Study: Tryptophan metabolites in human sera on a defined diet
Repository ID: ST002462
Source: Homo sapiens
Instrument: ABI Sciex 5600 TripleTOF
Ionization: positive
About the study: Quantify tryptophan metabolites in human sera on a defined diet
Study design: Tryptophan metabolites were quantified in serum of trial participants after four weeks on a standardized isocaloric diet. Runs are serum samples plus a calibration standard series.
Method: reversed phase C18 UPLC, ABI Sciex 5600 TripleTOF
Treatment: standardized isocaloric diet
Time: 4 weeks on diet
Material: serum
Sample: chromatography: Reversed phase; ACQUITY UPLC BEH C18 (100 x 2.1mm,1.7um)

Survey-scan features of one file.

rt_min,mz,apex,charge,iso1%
15.30,341.133,1.1e2,-,-
15.30,403.360,8.5e1,-,-
15.30,257.253,5.8e1,-,-
15.33,346.311,1.0e3,-,-
15.33,283.293,7.1e2,-,-
15.33,209.211,5.5e2,-,-
15.33,227.224,4.9e2,-,-
15.33,265.281,4.5e2,-,-
15.33,438.344,4.1e2,2,46
15.33,365.311,4.0e2,-,-
15.33,461.379,3.6e2,-,-
15.33,229.167,2.9e2,-,-
15.33,199.189,2.5e2,-,-
15.33,439.394,2.1e2,-,-
15.33,411.307,2.0e2,-,-
15.33,249.212,1.8e2,-,-
15.33,349.220,1.5e2,-,-
15.33,299.293,1.3e2,-,-
15.33,337.204,1.3e2,-,-
15.33,53.847,6.8e1,-,-
15.37,331.301,1.1e3,1,34
15.37,389.312,8.5e2,1,38
15.37,419.365,4.7e2,1,31
15.37,387.296,3.6e2,-,-
15.37,366.306,3.2e2,-,-
15.37,465.411,2.5e2,-,-
15.37,466.415,1.8e2,-,-
15.37,437.376,1.8e2,-,-
15.37,477.412,1.5e2,-,-
15.37,329.285,1.0e2,-,-
15.37,447.437,7.9e1,-,-
15.41,124.097,5.1e2,-,-
15.41,111.126,1.9e2,-,-
15.41,221.175,1.2e2,-,-
15.41,459.358,1.2e2,-,-
15.41,453.339,1.2e2,-,-
15.41,446.341,1.2e2,-,-
15.41,143.972,9.6e1,-,-
15.49,269.278,1.0e2,-,-
15.49,340.387,7.3e1,-,-
15.53,313.365,7.1e2,1,16
15.53,424.321,1.7e2,-,-
15.53,449.418,1.7e2,-,-
15.53,371.274,1.6e2,-,-
15.53,285.290,1.5e2,-,-
15.53,496.396,1.4e2,-,-
15.53,436.364,1.3e2,-,-
15.53,327.242,1.3e2,-,-
15.53,426.371,8.8e1,-,-
15.53,195.142,8.5e1,-,-
15.56,385.336,8.8e2,-,-
15.56,427.355,4.3e2,1,35
15.56,435.325,2.8e2,-,-
15.56,361.314,1.7e2,-,-
15.56,395.413,1.5e2,-,-
15.56,313.182,1.3e2,-,-
15.56,436.392,1.2e2,-,-
15.56,409.418,1.0e2,-,-
15.56,339.308,9.5e1,-,-
15.56,253.243,6.7e1,-,-
15.56,361.213,6.0e1,-,-
15.60,400.321,4.1e2,-,-
15.60,468.444,3.5e2,-,-
15.60,407.393,3.1e2,-,-
15.60,454.332,2.4e2,-,-
15.60,451.417,2.0e2,-,-
15.60,413.833,2.0e2,-,-
15.60,379.326,1.9e2,-,-
15.60,363.351,1.9e2,-,-
15.60,395.372,1.7e2,-,-
15.60,402.314,1.6e2,-,-
15.60,491.427,1.3e2,-,-
15.60,420.365,1.1e2,-,-
15.60,488.718,9.7e1,-,-
15.60,193.178,7.7e1,-,-
15.60,490.705,7.1e1,-,-
15.64,352.286,9.7e2,-,-
15.64,366.304,7.9e2,-,-
15.64,114.101,5.2e2,-,-
15.64,228.220,4.1e2,-,-
15.64,463.396,3.1e2,-,-
15.64,409.344,2.1e2,-,-
15.64,490.037,1.5e2,-,-
15.64,491.396,1.1e2,-,-
15.64,100.964,8.6e1,-,-
15.64,215.148,8.6e1,-,-
15.64,170.135,7.4e1,-,-
15.64,391.826,6.6e1,-,-
15.64,140.000,4.6e1,-,-
15.68,331.300,8.8e2,-,-
15.68,389.312,3.5e2,-,-
15.68,257.202,2.1e2,-,-
15.68,381.307,2.0e2,-,-
15.68,256.257,1.8e2,-,-
15.68,197.174,1.6e2,-,-
15.68,235.193,1.3e2,-,-
15.68,280.191,1.2e2,-,-
15.68,229.165,9.8e1,-,-
15.68,450.421,8.3e1,-,-
15.68,355.150,6.3e1,-,-
